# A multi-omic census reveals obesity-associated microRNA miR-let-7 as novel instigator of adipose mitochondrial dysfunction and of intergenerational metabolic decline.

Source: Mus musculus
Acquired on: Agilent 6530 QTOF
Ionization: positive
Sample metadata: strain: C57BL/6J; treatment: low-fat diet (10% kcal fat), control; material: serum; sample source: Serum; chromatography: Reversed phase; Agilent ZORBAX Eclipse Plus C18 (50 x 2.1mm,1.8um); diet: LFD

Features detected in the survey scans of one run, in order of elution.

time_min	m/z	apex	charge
1.08	490.657	8.1e2	-
1.08	520.860	7.9e2	-
1.08	161.022	7.3e2	-
1.09	222.881	3.0e3	-
1.09	150.112	2.7e3	-
1.09	119.017	1.9e3	-
1.09	259.093	1.5e3	-
1.09	258.819	1.3e3	-
1.09	378.923	1.1e3	-
1.09	348.828	6.9e2	-
1.09	128.104	1.6e3	-
1.09	185.042	1.0e3	-
1.09	224.129	8.2e2	-
1.10	392.034	3.8e3	-
1.10	148.093	2.3e3	-
1.10	142.047	1.6e3	-
1.10	449.991	1.5e3	-
1.10	293.169	1.4e3	-
1.10	170.088	1.1e3	-
1.10	217.117	9.8e2	-
1.10	276.135	7.1e2	-
1.10	90.977	3.8e3	-
1.10	204.058	3.0e3	-
1.10	158.965	1.6e3	-
1.10	105.042	1.6e3	-
1.10	107.090	1.5e3	-
1.10	88.076	1.3e3	-
1.10	271.037	1.1e3	-
1.11	225.035	2.6e3	-
1.11	156.075	1.9e3	-
1.11	106.169	1.4e3	-
1.11	371.051	1.2e3	-
1.11	261.009	1.1e3	-
1.11	507.952	9.3e2	-
1.11	189.155	9.1e2	-
1.11	205.062	8.7e2	-
1.11	376.923	7.5e2	-
1.11	232.905	7.4e2	-
1.11	165.012	2.4e3	-
1.11	130.122	1.3e3	-
1.11	197.052	9.6e2	-
1.11	208.894	9.2e2	-
1.12	212.102	1.8e3	-
1.12	162.987	1.3e3	-
1.13	261.097	9.6e2	-
1.13	238.857	7.8e2	-
1.13	338.797	7.2e2	-
1.13	487.178	3.2e3	1
1.13	282.049	2.3e3	-
1.13	357.152	2.0e3	-
1.13	324.033	1.2e3	-
1.14	136.060	3.0e3	-
1.14	349.173	2.2e3	1
1.14	247.162	1.6e3	-
1.14	323.006	1.4e3	-
1.14	103.040	1.3e3	-
1.14	145.053	1.2e3	-
1.14	375.160	9.0e2	-
1.14	174.150	1.7e3	-
1.14	277.104	1.0e3	-
1.14	174.086	9.6e2	-
1.15	258.933	2.7e3	-
1.15	98.984	1.5e3	-
1.15	60.046	9.3e2	-
1.15	375.052	1.9e3	-
1.15	260.934	1.2e3	-
1.15	248.112	1.1e3	-
1.15	476.936	9.6e2	-
1.15	393.011	9.6e2	-
1.15	427.093	7.1e2	-
1.16	334.995	4.2e3	1
1.16	386.046	4.1e3	-
1.16	157.010	3.0e3	-
1.16	236.997	2.9e3	-
1.16	375.056	1.5e3	1
1.16	414.992	7.2e2	-
1.16	152.049	6.9e2	-
1.16	356.976	4.3e3	-
1.16	192.032	2.8e3	-
1.16	298.946	2.7e3	-
1.16	194.967	2.7e3	-
1.16	215.016	2.6e3	-
1.16	381.038	1.7e3	-
1.16	408.030	1.5e3	-
1.16	498.917	1.3e3	-
1.16	342.905	1.2e3	-
1.16	310.974	1.1e3	-
1.16	512.981	1.1e3	-
1.16	371.035	8.9e2	-
1.16	185.037	8.3e2	-
1.16	198.088	7.6e2	-
1.16	102.057	7.5e2	-
1.17	348.067	2.4e3	-
1.17	378.956	2.1e3	-
1.17	182.118	1.5e3	-
1.17	274.915	1.2e3	-
1.17	372.951	1.1e3	-
1.17	190.946	1.0e3	-
1.17	172.962	9.7e2	-
1.17	336.903	9.7e2	-
1.17	586.012	9.4e2	-
1.17	564.033	8.2e2	-
1.18	101.061	2.8e3	-
1.18	316.896	1.1e3	-
1.18	150.997	9.9e2	-
1.18	148.962	9.7e2	-
1.18	380.096	7.2e2	-
1.18	158.913	6.9e2	-
1.19	186.087	1.9e3	-
1.19	323.001	1.4e3	-
1.19	222.882	1.1e3	-
1.19	203.213	7.2e2	-
1.19	219.096	4.1e3	-
1.19	170.041	2.0e3	-
1.19	186.082	2.0e3	-
1.19	241.077	1.3e3	-
1.19	318.056	1.2e3	-
1.20	189.124	4.2e3	-
1.20	219.099	3.2e3	-
1.20	217.134	1.5e3	-
1.20	241.081	1.1e3	-
1.20	303.983	9.9e2	-
1.20	227.072	7.8e2	-
1.20	400.072	7.1e2	-
1.20	220.012	2.4e3	-
1.20	55.055	2.2e3	-
1.20	211.105	1.6e3	-
1.20	301.113	1.5e3	-
1.20	107.087	8.0e2	-
1.21	178.023	9.8e2	-
1.21	263.073	9.5e2	-
1.21	277.966	6.9e2	-
1.21	924.012	9.5e2	-
1.22	146.097	2.4e3	-
1.22	336.127	1.1e3	-
1.22	124.038	1.0e3	-
1.22	330.056	9.4e2	-
1.22	251.160	1.7e3	-
1.22	170.078	1.6e3	-
1.22	74.025	1.5e3	-
1.22	270.933	1.5e3	-
1.22	172.074	1.1e3	-
1.22	289.040	9.9e2	-
1.22	185.038	7.4e2	-
1.22	158.911	7.3e2	-
1.23	212.977	2.5e3	-
1.23	206.967	2.0e3	-
1.23	310.947	2.0e3	-
1.23	250.141	1.3e3	-
1.23	380.982	1.2e3	-
1.23	323.016	1.0e3	-
1.23	347.002	7.0e2	-
1.24	358.999	2.1e3	-
1.24	105.043	1.3e3	-
1.24	270.937	1.2e3	-
1.24	136.050	1.0e3	-
1.24	245.078	1.9e3	-
1.24	249.153	1.6e3	-
1.24	248.953	1.6e3	-
1.24	402.961	1.3e3	-
1.24	226.080	1.2e3	-
1.24	81.520	8.8e2	-
1.25	164.092	2.1e3	-
1.25	289.137	1.6e3	-
1.25	226.085	9.2e2	-
1.25	276.017	8.6e2	-
1.25	463.093	8.5e2	-
1.25	206.104	8.1e2	-
1.25	332.931	7.3e2	-
1.25	234.987	7.3e2	-
1.25	90.056	4.1e3	-
1.25	289.133	1.8e3	-
1.25	171.016	1.8e3	-
1.25	107.089	1.3e3	-
1.25	441.109	1.3e3	-
1.25	288.117	1.0e3	-
1.25	318.091	7.1e2	-
1.26	203.139	3.2e3	-
1.26	177.026	3.1e3	-
1.26	357.212	1.6e3	-
1.26	441.115	1.0e3	-
1.26	209.004	9.5e2	-
1.26	120.066	2.3e3	-
1.26	126.019	1.4e3	-
1.26	163.114	1.2e3	-
1.26	359.168	1.2e3	-
1.26	88.076	8.7e2	-
1.26	106.169	8.1e2	-
1.26	228.951	7.7e2	-
1.27	345.177	2.0e3	-
1.27	924.026	1.1e3	-
1.27	269.074	1.0e3	-
1.27	229.104	9.8e2	-
1.27	341.156	3.1e3	-
1.27	196.097	2.5e3	-
1.27	266.055	1.1e3	-
1.28	86.097	3.2e3	-
1.28	126.046	1.1e3	-
1.28	102.014	1.1e3	-
1.28	178.118	1.1e3	-
1.28	333.176	8.9e2	-
1.28	104.069	7.7e2	-
1.28	315.124	7.0e2	-
1.29	211.069	4.3e3	-
1.29	189.088	1.9e3	-
1.29	167.017	7.0e2	-
1.29	169.065	3.3e3	-
1.29	100.076	2.7e3	-
1.29	222.879	7.9e2	-
1.29	233.051	7.3e2	-
1.30	158.962	2.0e3	-
1.30	151.055	1.4e3	-
1.30	224.127	1.2e3	-
1.30	263.077	8.9e2	-
1.30	130.007	9.9e2	-
1.30	170.088	7.6e2	-
1.30	100.037	7.4e2	-
1.31	219.024	1.4e3	-
1.31	342.077	7.8e2	-
1.31	100.041	7.6e2	-
1.31	154.058	7.0e2	-
1.31	182.986	1.7e3	-
1.31	64.103	1.3e3	-
1.31	89.506	1.3e3	-
1.31	225.034	1.2e3	-
1.32	158.003	2.2e3	-
1.32	165.013	2.2e3	-
1.32	125.986	1.9e3	-
1.32	174.954	8.9e2	-
1.32	270.959	2.4e3	-
1.32	83.060	7.5e2	-
1.33	113.034	4.2e3	-
1.33	248.977	3.8e3	-
1.33	310.971	3.4e3	-
1.33	343.162	1.2e3	-
1.33	593.021	1.1e3	-
1.34	144.101	3.9e3	-
1.34	294.018	2.7e3	-
1.34	126.026	1.9e3	-
1.34	299.960	1.2e3	-
1.34	404.014	9.6e2	-
1.34	1005.060	8.1e2	-
1.34	390.984	3.7e3	-
1.34	359.045	3.3e3	-
1.34	337.063	3.3e3	-
1.34	397.033	2.6e3	-
1.34	286.140	2.2e3	-
1.34	375.014	2.0e3	-
1.34	543.041	1.9e3	-
1.34	447.689	1.3e3	-
1.34	199.065	8.3e2	-
1.34	580.995	8.3e2	-
1.34	60.081	8.2e2	-
1.35	198.037	4.4e3	-
1.35	157.011	3.8e3	-
1.35	141.041	1.4e3	-
1.35	309.990	1.1e3	-
1.35	269.016	9.7e2	-
1.35	565.026	8.8e2	-
1.35	633.069	7.5e2	-
1.35	162.074	2.6e3	-
1.35	443.054	1.5e3	-
1.35	190.117	1.1e3	-
1.35	347.020	9.9e2	-
1.35	345.989	9.3e2	-
1.35	587.011	7.3e2	-
1.36	557.136	2.4e3	1
1.36	250.974	1.6e3	-
1.36	176.099	9.5e2	-
1.36	346.125	7.8e2	-
1.36	264.952	7.3e2	-
1.36	578.116	4.0e3	-
1.36	160.061	3.1e3	-
1.36	156.068	2.1e3	-
1.36	325.014	1.4e3	-
1.36	150.978	1.3e3	-
1.36	373.052	1.1e3	-
1.36	332.959	1.0e3	-
1.36	83.021	9.7e2	-
1.36	167.023	9.1e2	-
1.36	580.114	8.6e2	-
1.36	185.985	8.5e2	-
1.36	130.528	8.1e2	-
1.36	427.089	7.9e2	-
1.37	143.118	2.2e3	-
1.37	126.021	2.1e3	-
1.37	176.051	1.7e3	-
1.37	600.101	1.5e3	-
1.37	182.984	1.5e3	-
1.37	126.092	7.2e2	-
1.37	158.118	2.9e3	-
1.37	233.981	2.8e3	-
1.37	61.010	2.1e3	-
1.37	279.573	2.0e3	-
1.37	362.049	1.6e3	-
1.37	64.107	1.1e3	-
1.37	168.028	1.1e3	-
1.37	114.996	7.6e2	-
1.38	160.133	4.4e3	1
1.38	63.045	3.3e3	-
1.38	164.921	2.1e3	-
1.38	106.049	2.0e3	-
1.38	247.016	1.1e3	-
1.38	103.045	9.7e2	-
1.38	178.120	7.4e2	-
1.38	98.985	3.0e3	-
1.38	89.507	2.4e3	-
1.38	295.064	1.6e3	-
1.38	200.035	1.3e3	-
1.38	186.076	1.3e3	-
1.38	174.034	1.1e3	-
1.38	45.034	9.2e2	-
1.38	151.196	7.7e2	-
1.39	427.010	1.2e3	-
1.39	202.027	1.1e3	-
1.39	171.028	9.4e2	-
1.40	405.026	1.8e3	-
1.40	74.060	1.5e3	-
1.40	335.976	1.2e3	-
1.40	472.986	1.1e3	-
1.40	86.061	7.4e2	-
1.40	451.007	4.0e3	1
1.40	376.088	1.5e3	-
1.40	879.019	1.2e3	-
1.40	784.968	9.0e2	-
1.40	413.114	9.0e2	-
1.40	859.020	7.0e2	-
1.41	334.967	2.6e3	-
1.41	548.976	1.6e3	-
1.41	176.106	1.4e3	-
1.41	466.981	1.3e3	1
1.41	433.978	1.1e3	-
1.41	888.978	9.2e2	1
1.41	280.140	3.4e3	-
1.41	665.017	3.0e3	-
1.41	623.028	1.8e3	-
1.41	645.015	1.7e3	1
1.41	520.979	1.2e3	-
1.41	328.988	1.1e3	-
1.41	68.998	1.0e3	-
1.41	112.051	9.5e2	-
1.41	393.983	9.4e2	-
1.41	235.001	9.0e2	-
1.41	187.104	8.4e2	-
1.41	113.505	7.4e2	-
1.42	212.009	4.1e3	-
1.42	111.008	3.3e3	-
1.42	274.093	3.2e3	-
1.42	469.106	3.1e3	1
1.42	252.974	3.0e3	-
1.42	175.118	3.0e3	-
1.42	294.103	2.9e3	-
1.42	156.074	2.3e3	-
1.42	431.007	2.0e3	-
1.42	491.085	1.5e3	-
1.42	652.992	1.5e3	-
1.42	176.032	1.5e3	-
1.42	415.965	1.2e3	-
1.42	659.001	1.1e3	-
1.42	654.970	9.5e2	-
1.42	258.111	8.7e2	-
1.42	164.091	8.7e2	-
1.42	459.958	8.3e2	-
1.42	599.053	8.1e2	-
1.42	227.108	8.0e2	-
1.42	204.019	7.8e2	-
1.42	901.012	7.1e2	-
1.42	460.963	3.2e3	-
1.42	637.016	2.3e3	1
1.42	674.970	2.1e3	-
1.42	444.996	2.0e3	-
1.42	158.154	1.6e3	-
1.42	43.019	1.5e3	-
1.42	170.089	8.0e2	-
1.43	193.118	4.4e3	1
1.43	423.008	3.3e3	1
1.43	400.064	1.5e3	-
1.43	142.939	9.9e2	-
1.43	134.040	8.9e2	-
1.43	113.964	7.7e2	-
1.43	263.120	7.3e2	-
1.43	136.508	2.0e3	-
1.43	378.085	7.7e2	-
1.44	96.045	9.0e2	-
1.44	186.073	8.9e2	-
1.45	126.054	3.3e3	-
1.45	272.009	1.7e3	-
1.45	258.980	1.6e3	-
1.45	238.003	1.4e3	-
1.45	174.032	1.2e3	-
1.45	442.003	1.1e3	-
1.45	148.096	3.9e3	-
1.45	511.255	2.4e3	2
1.45	161.003	7.3e2	-
1.46	130.085	4.1e3	-
1.46	170.078	3.1e3	-
1.46	176.053	2.7e3	-
1.46	158.043	1.6e3	-
1.46	174.952	1.1e3	-
1.46	74.025	9.4e2	-
